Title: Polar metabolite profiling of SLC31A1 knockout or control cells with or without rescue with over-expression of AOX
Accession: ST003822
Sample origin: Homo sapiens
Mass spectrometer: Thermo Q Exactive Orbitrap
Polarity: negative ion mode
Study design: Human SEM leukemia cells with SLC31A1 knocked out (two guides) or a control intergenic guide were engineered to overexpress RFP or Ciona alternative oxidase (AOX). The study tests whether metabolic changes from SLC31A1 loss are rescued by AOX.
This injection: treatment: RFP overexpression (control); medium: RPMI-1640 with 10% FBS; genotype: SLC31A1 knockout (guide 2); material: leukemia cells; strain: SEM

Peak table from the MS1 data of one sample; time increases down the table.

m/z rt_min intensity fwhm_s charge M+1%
536.505 1.57 1.1e5 10 - -
334.001 1.57 9.5e4 12 - -
223.029 1.57 8.7e4 29 - -
229.987 1.57 8.7e4 13 - -
154.994 1.57 8.3e4 12 - -
288.016 1.57 8.2e4 9 - -
416.948 1.57 7.9e4 32 - -
94.996 1.57 7.4e4 24 - -
327.164 1.57 7.3e4 7 - -
275.013 1.57 7.2e4 3 - -
408.981 1.59 7.1e5 12 1 17
281.249 1.59 3.6e5 12 1 27
227.202 1.59 3.2e5 23 - -
420.034 1.59 2.9e5 28 1 32
257.990 1.59 1.5e5 9 - -
341.061 1.59 1.1e5 6 - -
698.563 1.59 1.1e5 12 - -
699.566 1.59 8.2e4 12 - -
868.578 1.60 5.0e5 16 1 58
212.003 1.60 3.8e5 28 - -
842.563 1.60 3.6e5 15 - -
844.579 1.60 3.2e5 18 - -
179.017 1.60 1.8e5 10 - -
290.991 1.60 1.6e5 10 - -
318.999 1.60 1.6e5 10 - -
892.577 1.60 1.5e5 15 - -
894.592 1.60 1.5e5 16 1 58
253.217 1.60 1.1e5 14 - -
336.328 1.60 9.7e4 14 - -
269.212 1.60 8.6e4 12 - -
230.995 1.60 8.0e4 9 - -
423.091 1.62 8.0e4 10 - -
185.969 1.62 2.1e5 36 - -
239.060 1.62 1.6e5 9 - -
248.080 1.62 1.5e5 22 - -
239.129 1.62 1.1e5 9 - -
213.186 1.62 8.7e4 34 - -
293.176 1.64 1.4e6 24 1 18
309.171 1.64 5.7e5 18 1 27
528.273 1.64 7.4e4 9 - -
818.561 1.65 6.1e5 22 1 43
870.593 1.65 4.4e5 30 1 53
798.255 1.65 3.4e5 10 - -
199.171 1.65 3.3e5 42 - -
274.003 1.65 1.7e5 9 - -
843.566 1.65 1.6e5 15 - -
269.140 1.65 1.1e5 11 - -
194.989 1.65 8.2e4 30 - -
699.501 1.65 8.1e4 21 - -
846.595 1.67 9.8e5 33 1 56
792.545 1.67 8.3e5 21 1 50
751.555 1.67 2.3e5 45 - -
205.160 1.67 1.6e5 46 - -
210.041 1.67 1.4e5 28 - -
896.608 1.67 1.4e5 25 1 41
828.580 1.67 1.1e5 10 - -
806.596 1.67 1.1e5 40 - -
806.561 1.67 1.0e5 16 - -
227.166 1.67 7.4e4 6 - -
778.567 1.70 1.1e5 9 - -
171.067 1.70 9.4e4 21 - -
142.999 1.70 9.0e4 15 - -
154.088 1.70 7.5e4 13 - -
763.567 1.72 6.2e5 28 1 44
860.616 1.72 1.7e5 22 1 37
854.600 1.72 9.9e4 16 - -
775.554 1.72 8.4e4 10 - -
480.310 1.72 7.8e4 12 - -
761.552 1.72 7.7e4 7 - -
832.575 1.75 8.5e4 15 - -
101.061 1.75 8.2e4 6 - -
349.030 1.77 7.5e4 15 - -
584.359 1.80 1.3e5 11 - -
332.975 1.82 1.4e5 9 - -
154.004 1.82 1.3e5 15 - -
94.114 1.82 1.1e5 9 - -
851.006 1.82 8.3e4 7 - -
226.182 1.82 8.2e4 34 - -
154.963 1.82 7.2e4 12 - -
364.988 1.84 1.3e6 22 1 17
423.057 1.84 3.9e5 13 - -
456.973 1.84 3.7e5 16 1 23
379.058 1.84 3.3e5 16 - -
639.902 1.84 1.3e5 13 - -
556.327 1.84 7.5e4 9 - -
349.978 1.84 2.6e5 13 - -
393.022 1.84 2.0e5 15 - -
423.035 1.84 1.6e5 6 - -
768.558 1.84 1.5e5 45 - -
378.975 1.84 1.4e5 16 - -
551.959 1.84 1.4e5 9 - -
154.002 1.84 1.3e5 7 - -
226.030 1.84 1.2e5 6 - -
752.562 1.84 1.1e5 31 - -
251.483 1.84 1.0e5 13 - -
182.028 1.84 9.4e4 9 - -
863.571 1.84 8.7e4 19 - -
153.990 1.84 8.5e4 10 - -
717.532 1.84 7.6e4 6 - -
426.997 1.86 2.0e5 28 - -
383.008 1.86 1.1e5 22 - -
379.198 1.86 1.0e5 15 - -
352.982 1.87 1.8e5 15 - -
745.562 1.87 1.7e5 43 - -
503.973 1.87 1.3e5 14 1 39
850.616 1.87 1.2e5 25 - -
156.001 1.87 8.9e4 18 - -
316.012 1.87 8.8e4 13 - -
236.485 1.87 7.4e4 3 - -
336.012 1.87 7.2e4 16 - -
426.990 1.89 1.7e5 4 - -
135.030 1.89 4.8e5 6 - -
422.958 1.89 1.5e5 9 - -
716.528 1.89 1.3e5 21 - -
226.009 1.89 1.1e5 9 - -
233.155 1.89 1.0e5 16 - -
106.996 1.89 8.3e4 6 - -
168.984 1.89 7.5e4 27 - -
154.088 1.92 8.6e4 34 - -
856.615 1.92 8.0e4 15 - -
249.150 1.92 7.3e4 27 - -
350.985 1.94 2.1e5 15 - -
258.008 1.94 1.9e5 23 - -
185.155 1.94 1.8e5 30 - -
135.971 1.94 8.3e4 25 - -
591.945 1.94 7.4e4 9 - -
350.016 1.96 1.0e5 9 - -
848.609 1.97 5.6e5 52 1 48
770.060 1.97 4.8e5 18 1 30
112.988 1.97 1.2e5 6 - -
806.562 1.97 7.6e4 7 - -
183.139 1.97 7.4e4 16 - -
96.009 1.97 7.2e4 34 - -
334.096 1.99 1.5e5 23 - -
498.289 1.99 1.2e5 13 1 29
288.045 1.99 9.4e4 24 - -
171.139 1.99 8.4e5 28 1 12
138.002 1.99 8.1e5 27 - -
212.012 1.99 2.1e5 16 - -
140.018 1.99 1.9e5 25 - -
124.023 1.99 1.8e5 19 - -
304.056 1.99 1.3e5 15 - -
354.963 2.02 1.1e5 15 - -
185.082 2.02 7.9e4 18 - -
289.102 2.04 2.7e5 24 1 16
192.049 2.04 1.3e6 24 1 10
333.092 2.04 8.4e5 24 - -
123.015 2.04 2.9e5 21 - -
149.010 2.04 9.3e4 25 - -
198.955 2.04 8.2e4 18 - -
214.009 2.04 7.7e4 15 - -
693.113 2.04 7.2e4 9 1 46
284.050 2.06 1.1e5 13 - -
143.108 2.07 1.3e6 20 1 7
165.041 2.07 5.5e5 27 - -
279.045 2.07 4.8e5 14 1 14
303.065 2.07 4.2e5 18 - -
209.010 2.07 2.9e5 14 - -
744.559 2.07 2.6e5 64 - -
378.024 2.07 2.1e5 18 - -
158.127 2.07 1.8e5 27 - -
316.041 2.07 8.3e4 12 - -
229.959 2.07 7.9e4 29 - -
242.177 2.09 1.1e6 17 1 13
272.063 2.09 3.1e5 13 1 18
197.996 2.09 1.9e5 11 - -
323.035 2.09 1.8e5 14 1 15
112.988 2.09 1.4e5 20 - -
173.119 2.09 8.1e4 19 - -
457.054 2.12 3.3e5 12 1 26
268.073 2.12 2.8e5 12 1 14
393.982 2.12 1.6e5 11 - -
295.899 2.12 1.5e5 9 - -
448.308 2.12 1.4e5 12 1 40
254.052 2.12 1.3e5 13 - -
151.010 2.12 1.2e5 20 - -
272.050 2.12 9.4e4 11 - -
201.114 2.12 8.3e4 27 - -
413.064 2.12 8.2e4 12 1 26
185.987 2.12 7.5e4 29 - -
570.042 2.14 3.2e5 8 1 26
312.055 2.14 9.9e4 12 - -
362.046 2.14 8.3e4 36 - -
318.986 2.14 8.3e4 9 - -
129.092 2.17 1.3e6 14 - -
182.038 2.17 1.6e5 12 - -
185.119 2.17 8.5e4 21 - -
874.623 2.17 8.1e4 21 - -
141.092 2.17 7.7e4 17 - -
179.000 2.19 2.9e5 9 - -
149.000 2.19 2.6e5 9 - -
171.103 2.19 2.4e5 28 - -
148.987 2.19 1.8e5 9 - -
151.993 2.19 1.5e5 6 - -
153.023 2.19 9.7e4 15 - -
129.056 2.22 1.5e6 6 1 8
125.988 2.22 9.9e5 5 - -
228.161 2.22 2.0e5 8 - -
71.014 2.22 8.8e4 54 - -
191.047 2.22 8.7e4 11 - -
